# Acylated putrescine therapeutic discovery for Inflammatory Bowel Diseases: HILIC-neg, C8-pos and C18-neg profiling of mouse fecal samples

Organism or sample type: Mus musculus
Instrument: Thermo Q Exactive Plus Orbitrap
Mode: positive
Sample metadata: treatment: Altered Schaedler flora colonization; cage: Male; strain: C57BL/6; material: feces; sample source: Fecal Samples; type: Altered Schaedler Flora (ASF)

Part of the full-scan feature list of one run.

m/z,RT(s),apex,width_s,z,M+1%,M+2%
543.254,205,2.1e5,4,-,-,-
407.202,206,9.6e5,3,1,21,-
604.333,206,4.3e5,3,1,28,-
632.785,206,3.0e5,2,2,76,-
523.254,206,2.6e5,3,-,-,-
337.237,206,2.4e5,6,-,-,-
651.228,206,1.0e6,3,1,28,11
596.255,206,8.1e5,4,-,-,-
414.194,206,4.7e5,3,1,18,-
635.264,206,4.3e5,3,-,-,-
560.363,206,3.6e5,4,1,32,-
571.276,206,2.5e5,3,-,-,-
944.959,206,2.1e5,2,2,75,-
515.314,206,5.7e5,6,-,-,-
553.265,206,2.1e5,3,-,-,-
237.148,206,2.0e5,24,-,-,-
561.327,206,6.4e5,3,1,36,-
662.200,206,3.7e5,5,-,-,-
633.348,206,3.1e5,5,-,-,-
380.123,206,2.9e5,2,-,-,-
380.227,206,2.5e5,9,-,-,-
610.370,206,2.0e5,3,-,-,-
557.296,207,8.3e5,4,1,35,-
438.284,207,7.8e5,3,-,-,-
520.270,207,7.3e5,4,1,33,-
542.251,207,6.8e5,4,-,-,-
656.183,207,6.2e5,4,-,-,-
640.218,207,3.4e5,4,1,32,-
597.259,207,2.7e5,3,-,-,-
604.388,207,2.1e5,3,-,-,-
553.338,207,5.9e5,5,1,35,-
456.281,207,4.5e5,4,1,20,-
371.105,207,2.4e5,3,-,-,-
601.285,207,2.4e5,5,-,-,-
580.349,207,2.1e5,4,-,-,-
599.343,207,2.1e5,4,-,-,-
567.281,207,5.0e5,9,1,45,-
596.344,207,4.9e5,3,1,45,-
579.278,207,2.6e5,3,1,32,-
230.175,208,7.2e5,3,1,16,-
252.156,208,1.0e6,3,1,13,-
621.363,208,3.0e5,3,1,33,-
671.324,208,2.1e5,5,-,-,-
525.270,209,6.8e5,4,1,33,-
565.263,209,1.0e6,3,1,30,-
673.340,209,2.9e5,3,1,52,-
476.238,209,2.6e5,6,1,50,-
649.343,209,2.5e5,5,-,-,-
1031.589,209,7.4e5,2,1,56,31
496.273,209,4.0e5,4,1,33,-
497.304,209,3.9e5,3,1,46,-
531.309,209,9.5e5,6,1,32,-
514.283,209,7.9e5,4,1,42,-
1053.570,209,2.4e5,2,1,60,-
698.321,209,2.1e5,2,1,47,-
554.245,210,6.8e5,3,1,32,-
577.263,210,6.5e5,3,1,34,-
410.220,210,4.6e5,5,-,-,-
463.262,210,4.6e5,2,-,-,-
537.270,210,3.9e5,3,-,-,-
509.356,210,2.2e5,4,1,34,-
484.241,210,8.9e5,3,1,23,-
487.329,210,3.4e5,4,-,-,-
622.233,210,2.9e5,3,-,-,-
560.262,210,8.8e5,4,1,34,-
428.210,210,6.1e5,3,1,21,-
261.109,210,2.2e5,5,-,-,-
268.188,211,6.2e5,5,-,-,-
288.129,211,2.1e5,6,-,-,-
238.177,211,3.3e5,3,-,-,-
362.217,211,4.0e5,13,-,-,-
458.347,211,3.0e5,3,1,25,-
571.311,211,2.2e5,7,1,31,-
530.353,212,9.6e5,3,1,28,-
538.302,212,7.9e5,3,1,44,-
543.280,212,5.5e5,3,1,28,-
501.269,213,2.2e5,4,-,-,-
314.232,213,7.3e5,3,1,15,-
574.379,213,5.8e5,3,1,34,-
494.257,213,3.5e5,3,-,-,-
279.093,213,3.0e5,4,-,-,-
401.287,213,2.8e5,6,-,-,-
246.242,214,7.0e5,3,1,14,-
404.173,214,3.8e5,3,1,23,-
386.290,214,7.3e5,3,1,20,-
618.405,214,3.9e5,3,1,27,-
460.290,214,5.3e5,9,1,28,-
532.294,214,4.4e5,3,1,25,-
254.173,214,3.1e5,3,-,-,-
232.191,214,2.6e5,3,-,-,-
535.304,214,4.0e5,3,-,-,-
470.296,214,3.2e5,6,-,-,-
241.141,214,2.7e5,5,-,-,-
295.190,214,2.5e5,5,-,-,-
603.301,214,2.4e5,3,1,41,-
705.348,214,2.1e5,3,1,37,-
255.158,214,2.0e5,16,-,-,-
427.267,214,2.0e5,12,-,-,-
298.198,215,5.9e5,6,1,23,-
567.315,215,2.8e5,4,1,35,-
225.196,215,2.4e5,3,-,-,-
514.322,216,2.8e5,3,-,-,-
413.240,216,2.2e5,4,-,-,-
386.253,216,1.1e6,5,1,22,-
495.259,216,2.8e5,6,-,-,-
358.258,216,2.4e5,5,-,-,-
439.290,216,1.0e6,4,1,23,-
527.284,216,3.1e5,3,1,24,-
461.272,216,7.9e5,4,1,16,-
569.333,217,2.6e5,5,1,37,-
377.135,217,4.2e5,2,1,22,-
531.309,217,3.2e5,3,1,40,-
355.154,217,3.1e5,3,1,27,-
347.242,217,2.4e5,3,-,-,-
359.269,217,2.3e5,3,1,30,-
310.199,217,2.1e5,4,-,-,-
311.221,217,2.8e5,6,1,26,-
509.356,217,2.7e5,2,1,33,-
256.190,217,2.7e5,4,-,-,-
240.196,218,7.6e5,9,1,16,-
401.337,218,3.8e5,3,1,26,-
525.387,218,2.2e5,2,-,-,-
464.283,218,7.7e5,2,1,27,-
482.293,218,2.5e5,2,1,45,-
243.195,218,7.8e5,3,1,16,-
460.243,218,7.5e5,11,1,28,-
517.330,218,5.3e5,3,1,34,-
279.093,218,2.9e5,3,-,-,-
501.305,218,2.6e5,3,-,-,-
277.143,218,2.4e5,4,-,-,-
442.337,218,2.3e5,4,-,-,-
563.289,218,1.0e6,4,1,31,-
298.177,218,4.6e5,3,-,-,-
318.275,218,3.9e5,3,-,-,-
510.271,218,3.3e5,3,1,28,-
257.222,218,2.0e5,3,-,-,-
537.320,219,2.7e5,3,-,-,-
689.346,219,2.6e5,3,1,42,-
333.263,219,5.2e5,3,1,18,-
588.395,219,8.5e5,3,1,29,-
378.212,219,6.7e5,4,1,19,-
355.245,219,6.1e5,3,1,21,-
487.287,219,5.7e5,3,1,27,-
450.306,219,2.3e5,3,-,-,-
234.185,220,3.1e5,3,-,-,-
315.253,220,2.1e5,3,-,-,-
632.421,220,5.3e5,3,1,29,-
383.242,220,4.0e5,3,1,24,-
455.261,220,3.8e5,3,1,28,-
655.329,220,2.3e5,5,1,32,-
545.309,220,2.1e5,15,-,-,-
308.222,220,5.2e5,3,1,26,-
676.447,220,3.4e5,3,1,40,-
546.274,220,2.6e5,2,-,-,-
653.313,220,2.4e5,3,1,37,-
242.175,220,5.6e5,9,-,-,-
348.214,220,3.9e5,3,1,19,-
392.210,220,3.9e5,9,-,-,-
316.248,221,6.2e5,3,1,17,-
512.343,221,3.6e5,4,1,22,-
251.000,221,8.3e5,6,-,-,-
529.313,221,6.0e5,7,-,-,-
252.997,221,5.7e5,3,-,-,-
386.253,222,1.1e6,3,1,21,-
348.274,222,2.6e5,5,-,-,-
279.216,222,2.5e5,3,-,-,-
528.337,222,2.4e5,6,-,-,-
562.304,222,3.0e5,3,1,27,-
527.298,222,2.7e5,12,-,-,-
301.198,222,2.2e5,4,-,-,-
384.274,222,6.1e5,15,-,-,-
267.195,222,3.5e5,15,-,-,-
353.230,222,3.4e5,11,-,-,-
382.258,222,2.5e5,3,-,-,-
530.316,222,2.2e5,6,-,-,-
377.279,223,5.9e5,4,1,27,-
371.240,223,3.8e5,6,1,21,-
399.261,223,2.4e5,4,-,-,-
235.169,223,5.4e5,4,1,20,-
416.300,223,2.8e5,3,-,-,-
390.357,223,2.8e5,4,1,25,-
534.255,223,4.6e5,6,1,27,-
253.216,223,2.0e5,4,-,-,-
613.300,224,9.2e5,4,1,41,-
519.314,224,6.7e5,4,1,25,-
417.272,224,6.3e5,3,-,-,-
375.227,224,3.9e5,3,-,-,-
615.338,224,3.3e5,4,1,43,-
497.331,224,3.1e5,3,-,-,-
548.325,224,3.0e5,4,-,-,-
573.327,224,2.7e5,6,-,-,-
340.248,224,2.1e5,5,-,-,-
548.344,224,2.0e5,4,-,-,-
395.290,224,1.2e6,3,1,29,-
259.209,224,8.4e5,3,-,-,-
383.267,224,4.1e5,2,-,-,-
611.283,224,2.2e5,3,-,-,-
249.205,224,2.0e5,4,-,-,-
619.310,224,4.2e5,4,1,44,-
225.091,224,2.1e5,6,-,-,-
241.179,224,2.6e5,9,-,-,-
553.294,225,4.7e5,3,1,31,-
469.225,225,2.2e5,2,-,-,-
553.338,225,6.9e5,6,1,35,-
223.063,225,6.0e5,3,-,-,-
524.275,225,3.4e5,3,-,-,-
399.181,225,3.3e5,3,-,-,-
689.346,225,2.9e5,3,1,45,-
377.199,225,2.4e5,3,-,-,-
573.291,225,2.3e5,4,1,42,-
421.303,225,2.3e5,3,-,-,-
602.410,225,9.4e5,3,1,41,-
542.283,225,7.4e5,6,1,37,-
359.189,225,3.9e5,3,-,-,-
646.436,225,7.0e5,3,1,35,-
253.142,225,3.3e5,3,-,-,-
339.177,225,3.2e5,3,-,-,-
319.190,225,3.0e5,3,1,23,-
510.257,226,1.2e6,4,1,29,-
317.172,226,1.0e6,5,1,21,-
554.245,226,6.7e5,3,1,30,-
1097.535,226,4.3e5,2,1,77,37
474.295,226,4.2e5,2,1,33,-
311.185,226,4.1e5,6,-,-,-
690.462,226,4.1e5,3,1,39,-
399.321,226,3.7e5,3,1,31,-
622.233,226,3.1e5,3,1,27,-
376.261,226,2.3e5,3,-,-,-
351.215,226,2.2e5,24,-,-,-
283.189,226,2.2e5,9,-,-,-
414.248,226,2.0e5,3,-,-,-
569.333,226,9.8e5,3,1,32,-
1031.590,226,2.4e5,2,1,66,-
333.204,226,2.4e5,11,-,-,-
555.281,226,2.4e5,5,-,-,-
616.176,226,2.7e5,2,-,-,-
414.321,226,9.5e5,3,1,28,-
397.305,226,4.0e5,8,1,27,-
398.274,226,2.5e5,3,-,-,-
422.170,226,2.3e5,2,-,-,-
227.200,227,3.5e5,7,-,-,-
309.204,227,2.7e5,14,-,-,-
223.169,227,2.2e5,36,-,-,-
285.206,227,3.7e5,10,-,-,-
570.384,227,3.0e5,4,1,34,-
380.225,227,2.9e5,3,-,-,-
323.221,227,2.7e5,4,-,-,-
514.291,227,2.7e5,5,-,-,-
359.326,227,4.9e5,3,1,18,-
906.496,227,3.0e5,3,1,63,-
295.190,227,2.6e5,5,-,-,-
254.211,228,1.2e6,4,-,-,-
366.263,228,8.2e5,3,1,20,-
332.290,228,6.3e5,3,-,-,-
506.278,228,4.9e5,3,1,26,-
408.310,228,4.5e5,4,1,28,-
242.284,228,4.5e5,2,-,-,-
374.199,228,3.3e5,3,1,23,-
563.337,228,2.8e5,2,-,-,-
371.240,228,4.2e5,3,1,23,-
531.329,228,3.5e5,5,-,-,-
342.263,228,1.1e6,4,1,20,-
253.179,228,5.8e5,6,1,18,-
388.305,229,2.0e5,3,-,-,-
544.293,229,5.3e5,3,1,19,-
225.148,229,3.0e5,9,-,-,-
273.206,229,2.7e5,4,-,-,-
307.189,229,2.2e5,7,-,-,-
307.247,229,2.1e5,3,-,-,-
318.300,229,3.8e5,3,-,-,-
289.179,229,3.2e5,4,1,28,-
407.279,229,2.8e5,4,-,-,-
482.329,229,2.7e5,2,1,27,-
329.172,229,2.4e5,3,-,-,-
299.221,229,2.3e5,12,-,-,-
227.161,229,4.1e5,3,-,-,-
256.299,229,3.6e5,3,1,22,-
363.300,230,6.2e5,3,1,23,-
442.316,230,4.1e5,3,1,24,-
429.261,230,2.1e5,5,-,-,-
454.315,230,5.2e5,3,-,-,-
231.251,230,5.1e5,6,-,-,-
243.159,230,4.3e5,6,-,-,-
466.352,230,3.7e5,4,-,-,-
577.355,230,3.4e5,3,1,35,-
471.308,230,2.5e5,8,1,30,-
367.331,230,2.5e5,4,-,-,-
564.320,230,8.8e5,3,1,24,-
551.322,230,6.2e5,3,1,39,-
424.304,230,2.6e5,5,-,-,-
660.452,231,8.5e5,3,1,39,10
237.185,231,2.8e5,17,-,-,-
299.161,231,2.1e5,5,-,-,-
355.263,231,8.8e5,3,1,23,-
644.358,231,6.0e5,3,1,41,-
704.478,231,5.2e5,3,1,40,-
511.303,231,4.4e5,8,-,-,-
365.316,231,4.1e5,3,1,29,-
383.269,231,3.6e5,3,2,49,-
603.317,231,3.2e5,3,1,34,-
347.305,231,2.8e5,3,-,-,-
748.504,231,2.3e5,3,1,40,-
839.564,231,2.2e5,2,1,58,-
548.325,231,2.1e5,3,-,-,-
405.282,231,4.8e5,3,2,46,-
432.368,231,2.0e5,8,-,-,-
386.290,232,1.1e6,3,1,27,-
272.222,232,9.1e5,3,1,17,-
290.268,232,3.1e5,3,-,-,-
918.496,232,2.0e5,2,1,52,-
416.336,232,5.6e5,3,-,-,-
440.336,232,3.6e5,7,1,38,-
427.295,232,3.3e5,3,2,53,-
227.211,232,2.1e5,4,-,-,-
255.215,232,2.1e5,2,-,-,-
385.342,232,9.8e5,3,1,24,-
550.340,232,6.2e5,4,-,-,-
243.195,232,5.9e5,4,-,-,-
305.279,232,3.7e5,3,-,-,-
563.322,232,3.1e5,5,-,-,-
312.193,232,3.0e5,4,-,-,-
417.337,232,2.6e5,3,-,-,-
268.227,232,2.4e5,8,-,-,-
473.325,232,2.3e5,11,-,-,-
407.324,232,3.0e5,4,1,27,-
225.185,232,2.4e5,21,-,-,-
628.426,233,2.1e5,3,1,33,-
444.295,233,4.9e5,4,1,28,-
455.315,233,2.8e5,7,-,-,-
551.344,233,2.2e5,4,-,-,-
310.235,233,7.9e5,3,1,21,-
410.289,233,6.4e5,4,1,24,-
301.284,233,3.4e5,6,-,-,-
357.239,234,7.8e5,3,1,23,-
372.347,234,5.6e5,9,1,20,-
272.258,234,5.4e5,7,1,23,-
579.317,234,4.6e5,3,1,34,-
346.295,234,4.3e5,3,-,-,-
352.284,234,3.7e5,3,-,-,-
269.172,234,3.2e5,7,-,-,-
278.209,234,2.3e5,3,-,-,-
328.081,234,2.1e5,5,-,-,-
526.246,234,3.2e5,3,1,29,-
261.221,234,2.8e5,3,-,-,-
403.293,234,5.1e5,7,-,-,-
425.337,234,3.9e5,3,1,29,-
356.279,235,4.5e5,4,-,-,-
689.345,235,2.6e5,3,1,43,-
674.468,235,1.0e6,3,1,40,-
517.330,235,6.6e5,3,1,34,-
444.331,235,3.5e5,2,1,29,-
327.077,235,9.3e5,5,-,-,-
464.283,235,2.4e5,3,1,40,-
434.882,236,9.3e5,4,-,-,-
447.914,236,7.8e5,4,1,10,85
450.872,236,7.6e5,4,1,10,-
718.494,236,6.7e5,3,1,41,11
256.263,236,4.0e5,9,1,18,-
461.930,236,3.3e5,4,-,-,-
762.520,236,2.8e5,3,-,-,-
436.879,236,2.3e5,4,-,-,-
546.309,236,9.2e5,3,1,32,-
390.277,236,5.5e5,3,2,50,-
456.863,236,4.7e5,4,1,12,-
445.917,236,4.3e5,4,-,-,-
270.242,236,2.9e5,8,-,-,-
451.908,236,2.7e5,4,-,-,-
338.266,236,2.5e5,9,1,30,-
463.927,236,2.5e5,4,-,-,-
412.290,236,6.6e5,3,2,43,-
409.174,236,3.0e5,4,1,24,-
434.303,236,5.7e5,3,2,52,-
387.192,236,5.4e5,4,1,27,-
270.206,236,4.4e5,6,-,-,-
240.232,236,3.1e5,6,-,-,-
478.329,236,2.6e5,3,2,60,-
483.308,237,5.0e5,6,1,33,-
313.237,237,3.7e5,13,-,-,-
575.325,237,3.5e5,3,1,35,-
702.407,237,3.0e5,3,1,49,-
257.174,237,2.4e5,6,-,-,-
399.271,237,3.3e5,5,-,-,-
286.274,237,3.2e5,7,1,21,-
234.161,238,2.3e5,5,-,-,-
265.216,238,2.1e5,6,-,-,-
587.286,238,3.1e5,5,1,49,-
221.154,238,2.1e5,12,-,-,-
439.353,239,7.2e5,3,1,27,-
387.358,239,2.3e5,3,-,-,-
408.394,240,3.0e5,4,1,33,-
330.263,240,6.5e5,6,1,19,-
235.169,240,1.2e6,5,-,-,-
295.226,240,6.5e5,12,1,19,-
412.305,240,2.6e5,7,-,-,-
525.306,240,2.6e5,4,1,32,-
493.280,240,2.2e5,3,-,-,-
946.527,240,1.2e6,3,1,59,20
335.219,240,6.6e5,8,1,24,-
397.285,240,6.3e5,3,-,-,-
327.252,240,5.1e5,4,1,23,-
